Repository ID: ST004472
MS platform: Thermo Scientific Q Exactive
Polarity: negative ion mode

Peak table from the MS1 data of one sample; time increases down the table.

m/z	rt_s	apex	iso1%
137.940	253	8.8e4	-
78.986	253	8.2e4	-
269.248	253	7.4e4	-
351.221	253	7.2e4	-
352.213	253	6.4e4	-
209.067	253	6.0e4	-
327.181	253	5.7e4	-
308.187	253	5.5e4	-
221.121	253	5.5e4	-
200.119	253	5.3e4	-
91.022	253	5.1e4	-
300.114	253	5.1e4	-
167.071	253	4.6e4	-
213.015	253	4.4e4	-
112.015	253	3.8e4	-
166.051	254	3.2e5	-
135.945	254	2.3e5	-
167.020	254	1.7e5	-
191.979	254	1.5e5	-
137.986	254	1.4e5	-
99.009	254	1.4e5	-
253.144	254	1.4e5	-
158.028	254	1.4e5	-
287.103	254	1.2e5	-
293.015	254	9.9e4	-
145.087	254	9.6e4	-
180.030	254	9.3e4	-
100.992	254	8.9e4	-
136.991	254	8.7e4	-
105.046	254	8.4e4	-
209.154	254	8.4e4	-
84.009	254	8.2e4	-
113.024	254	8.1e4	-
168.030	254	7.9e4	-
253.087	254	7.7e4	-
138.056	254	7.5e4	-
295.227	254	7.3e4	-
191.107	254	6.6e4	-
185.039	254	6.3e4	-
79.957	254	5.9e4	-
200.092	254	5.7e4	-
183.139	254	5.6e4	-
112.004	254	5.2e4	-
150.002	254	5.2e4	-
141.046	254	4.6e4	-
119.050	254	4.0e4	-
131.069	255	3.8e5	-
165.019	255	3.6e5	-
155.082	255	3.5e5	-
118.066	255	3.4e5	-
165.055	255	3.2e5	-
92.050	255	2.8e5	-
271.228	255	2.8e5	-
116.928	255	2.7e5	-
149.024	255	2.6e5	-
187.054	255	2.6e5	-
299.259	255	2.4e5	-
92.928	255	2.2e5	-
349.086	255	2.0e5	-
145.053	255	1.9e5	-
189.067	255	1.9e5	-
281.041	255	1.4e5	-
240.028	255	1.4e5	-
156.066	255	1.4e5	-
94.951	255	1.4e5	-
132.045	255	1.3e5	-
331.149	255	1.3e5	-
94.925	255	1.3e5	-
213.149	255	1.2e5	-
155.108	255	1.2e5	-
160.043	255	1.1e5	-
167.035	255	1.1e5	-
330.919	255	1.1e5	-
88.004	255	1.0e5	-
94.030	255	8.7e4	-
119.947	255	8.2e4	-
215.082	255	7.9e4	-
139.015	255	7.8e4	-
122.025	255	7.6e4	-
227.165	255	7.6e4	-
122.976	255	7.5e4	-
327.077	255	7.3e4	-
166.014	255	7.0e4	-
185.082	255	6.7e4	-
268.098	255	6.7e4	-
159.102	255	6.1e4	-
276.978	255	5.7e4	-
120.056	255	5.7e4	-
117.019	255	5.6e4	-
143.990	255	5.4e4	-
191.046	255	5.0e4	-
127.040	255	4.9e4	-
180.041	255	4.8e4	-
100.004	255	4.8e4	-
134.024	255	4.6e4	-
170.082	255	4.6e4	-
137.035	255	4.5e4	-
177.030	255	4.4e4	-
123.045	255	4.2e4	-
185.045	255	3.7e4	-
279.098	257	4.0e5	-
235.181	257	3.9e5	-
184.061	257	3.3e5	-
128.071	257	3.3e5	-
762.508	257	3.1e5	38
255.171	257	3.0e5	-
738.507	257	2.8e5	40
98.025	257	2.5e5	-
162.019	257	2.5e5	-
233.002	257	2.5e5	-
154.051	257	2.3e5	-
790.539	257	2.2e5	-
215.015	257	1.9e5	-
214.072	257	1.9e5	-
195.088	257	1.8e5	-
764.524	257	1.6e5	-
150.056	257	1.6e5	-
161.035	257	1.5e5	-
209.045	257	1.5e5	-
141.092	257	1.3e5	-
742.538	257	1.3e5	-
181.073	257	1.2e5	-
185.035	257	1.2e5	-
206.082	257	1.2e5	-
84.020	257	1.2e5	-
196.061	257	1.1e5	-
199.134	257	1.1e5	-
105.038	257	1.1e5	-
212.068	257	1.1e5	-
176.035	257	1.1e5	-
124.040	257	1.0e5	-
192.030	257	9.7e4	-
185.118	257	9.6e4	-
140.035	257	9.5e4	-
126.019	257	8.9e4	-
96.970	257	8.5e4	-
714.507	257	8.4e4	-
203.046	257	8.2e4	-
178.051	257	8.1e4	-
178.014	257	8.1e4	-
170.046	257	7.8e4	-
139.076	257	7.1e4	-
71.013	257	7.1e4	-
201.113	257	7.0e4	-
127.076	257	6.8e4	-
312.908	257	6.4e4	-
189.030	257	6.3e4	-
313.238	257	6.2e4	-
125.035	257	6.2e4	-
169.087	257	5.8e4	-
187.097	257	5.2e4	-
186.067	257	4.8e4	-
114.019	257	4.7e4	-
211.134	257	4.6e4	-
128.035	257	4.5e4	-
242.176	257	4.5e4	-
142.051	257	4.2e4	-
126.056	257	3.8e4	-
165.078	258	2.2e5	-
868.606	258	2.0e5	47
870.585	258	1.5e5	52
263.115	258	1.2e5	-
134.894	258	1.2e5	-
261.033	258	9.9e4	-
168.056	258	9.6e4	-
137.083	258	7.6e4	-
187.107	258	6.7e4	-
147.032	258	6.4e4	-
72.009	258	5.8e4	-
892.606	258	5.4e4	-
113.035	258	5.0e4	-
112.040	258	3.6e4	-
842.554	260	1.2e5	47
840.575	260	1.2e5	-
96.009	260	1.1e5	-
864.574	260	5.6e4	-
148.906	261	7.9e4	-
279.092	261	5.0e4	-
844.606	261	5.0e4	44
215.837	261	4.9e4	-
306.103	261	4.4e4	-
846.586	261	4.2e4	-
86.025	263	1.3e5	-
188.905	263	4.5e4	-
106.041	264	9.4e4	-
336.898	264	9.3e4	23
147.946	264	8.5e4	-
251.097	264	7.8e4	-
816.575	264	7.7e4	55
232.924	264	6.9e4	-
818.554	264	6.5e4	48
281.108	264	4.5e4	-
194.906	266	1.5e5	-
197.093	266	5.3e4	-
187.051	267	2.2e5	11
295.086	267	6.0e4	-
172.061	269	4.4e4	-
119.035	269	3.8e4	-
263.052	269	3.6e4	-
258.921	270	1.6e5	-
276.931	270	1.0e5	-
257.925	270	4.0e4	-
181.062	271	3.7e5	7
130.931	273	1.2e5	-
95.010	273	1.0e5	-
94.951	273	8.3e4	-
78.986	273	7.5e4	-
300.968	273	7.2e4	-
194.940	273	6.1e4	-
100.985	273	5.8e4	-
132.929	273	5.5e4	-
112.985	274	1.6e5	-
166.983	274	1.0e5	-
146.082	274	4.8e4	-
111.009	274	3.6e4	-
99.006	276	1.4e5	-
116.071	276	7.3e4	-
236.953	277	4.7e4	-
219.175	280	2.9e5	-
313.931	280	5.3e4	-
235.953	282	3.7e5	-
155.027	285	9.9e4	-
124.051	286	1.9e5	-
159.009	288	7.8e4	-
161.108	288	4.6e4	-
156.991	289	5.4e4	-
182.988	292	4.1e4	-
205.062	294	9.6e4	-
105.989	294	6.5e4	-
298.913	294	4.4e4	-
109.040	295	3.0e5	6
278.000	295	8.4e4	-
221.104	297	1.1e5	-
119.035	297	3.5e4	-
247.120	298	1.3e5	-
176.983	298	7.2e4	-
136.040	300	1.4e5	-
220.179	301	4.4e4	-
217.109	301	3.8e4	-
160.067	301	3.6e4	-
193.071	304	3.8e4	-
335.125	306	2.0e5	19
184.061	306	4.7e4	-
209.045	307	1.7e5	12
305.114	307	5.8e4	-
398.120	307	3.9e4	-
110.025	308	1.3e5	-
94.951	310	9.0e4	-
157.997	310	8.6e4	-
95.010	313	9.2e4	-
283.083	314	9.8e4	16
147.066	316	8.3e4	-
224.803	317	8.0e4	-
111.020	317	5.5e4	-
158.126	317	5.4e4	-
242.176	317	5.0e4	-
224.165	317	4.6e4	-
146.966	319	1.6e5	-
74.962	319	5.0e4	-
80.965	319	4.6e4	-
226.801	319	3.8e4	-
119.947	320	1.7e5	-
158.125	320	7.7e4	-
286.912	320	6.2e4	-
121.944	320	5.2e4	-
106.041	322	1.1e5	-
94.951	322	5.0e4	-
250.048	322	3.7e4	-
210.931	323	2.8e5	-
250.981	323	2.1e5	-
246.056	323	7.9e4	-
160.067	323	3.6e4	-
209.934	325	6.4e4	-
156.018	325	3.7e4	-
327.077	326	1.1e5	-
252.978	326	7.4e4	-
157.998	326	7.3e4	-
205.031	326	6.0e4	-
150.886	326	5.9e4	-
330.156	326	5.4e4	-
137.986	326	4.7e4	-
293.028	326	4.2e4	-
115.003	326	3.8e4	-
203.034	328	2.0e5	-
312.908	328	1.3e5	21
234.048	328	5.1e4	-
125.035	328	4.7e4	-
311.912	328	3.7e4	-
514.283	329	4.5e4	-
221.053	329	3.7e4	-
329.152	331	3.1e5	-
173.004	331	3.0e5	-
223.029	331	2.1e5	-
225.026	331	1.7e5	-
167.836	331	1.6e5	-
169.833	331	1.1e5	-
212.031	331	5.6e4	-
329.081	331	4.7e4	-
136.891	332	1.8e5	-
329.922	332	1.0e5	-
331.149	332	9.9e4	17
323.011	332	7.1e4	-
275.981	332	6.7e4	-
227.023	332	5.4e4	-
210.033	332	5.3e4	-
240.054	332	4.0e4	-
337.071	332	3.6e4	-
190.037	332	3.6e4	-
160.051	332	3.6e4	-
128.999	334	3.5e5	-
276.978	334	3.0e5	15
130.996	334	2.2e5	-
135.895	334	6.5e4	-
152.883	334	5.4e4	-
97.965	334	5.0e4	-
188.023	334	4.8e4	-
132.993	334	4.0e4	-
173.004	335	3.3e5	-
146.032	335	7.0e4	-
171.832	335	4.9e4	-
116.004	337	1.7e5	-
108.902	337	7.2e4	-
110.899	337	4.9e4	-
214.028	337	3.6e4	-
118.001	338	1.1e5	-
144.035	338	1.1e5	-
252.941	341	7.3e4	-
174.964	341	5.2e4	-
169.007	344	8.3e4	-
171.004	346	8.0e4	-
235.120	349	4.9e4	-
224.007	350	1.2e5	-
222.010	350	9.1e4	-
248.973	350	6.9e4	-
172.048	350	4.6e4	-
303.104	350	4.4e4	-
301.107	353	1.4e5	-
158.871	355	9.4e4	-
333.109	355	4.5e4	-
160.867	356	4.4e4	-
335.125	360	1.0e5	17
371.101	360	7.0e4	-
226.004	360	5.3e4	-
278.054	360	3.8e4	-
170.051	362	7.1e4	-
236.033	362	5.5e4	-
158.126	371	4.2e4	-
168.135	380	8.6e4	-
173.072	383	9.4e4	-
125.946	385	3.9e5	-
167.998	387	2.2e5	-
149.998	387	7.1e4	-
786.999	387	4.0e4	-
169.064	388	9.0e4	-
121.053	388	8.4e4	-
345.126	388	6.6e4	-
120.045	388	5.3e4	-
295.183	390	3.9e4	-
227.087	391	1.2e5	-
151.062	391	6.8e4	-
360.120	391	6.4e4	-
108.045	393	2.3e5	-
203.042	393	9.3e4	-
205.039	394	3.8e4	-
223.054	394	3.6e4	-
167.996	396	2.6e5	9
149.997	397	7.9e4	-
183.041	397	5.8e4	-
203.950	397	5.4e4	-
348.997	397	4.7e4	-
676.333	397	3.8e4	-
135.048	398	5.9e4	-
309.171	398	4.4e4	-
92.034	400	3.9e5	-
236.105	400	2.1e5	-
331.149	400	1.8e5	-
242.078	400	5.6e4	-
74.024	401	2.9e5	-
121.032	401	2.0e5	-
182.057	401	9.2e4	-
220.147	401	5.2e4	-
228.026	401	4.8e4	-
213.052	403	1.4e5	-
89.035	403	4.3e4	-
800.672	403	4.2e4	-
168.135	404	1.8e5	-
221.154	404	1.3e5	19
237.109	404	3.6e4	-
89.043	406	1.5e5	-
117.038	406	6.1e4	-
223.038	407	4.0e4	-
330.156	408	1.2e5	-
218.933	408	1.1e5	-
332.153	408	4.2e4	-
730.667	408	3.6e4	-
225.051	408	3.6e4	-
99.009	410	4.2e4	-
158.126	410	4.1e4	-
927.674	410	3.5e4	-
242.042	411	4.8e4	-
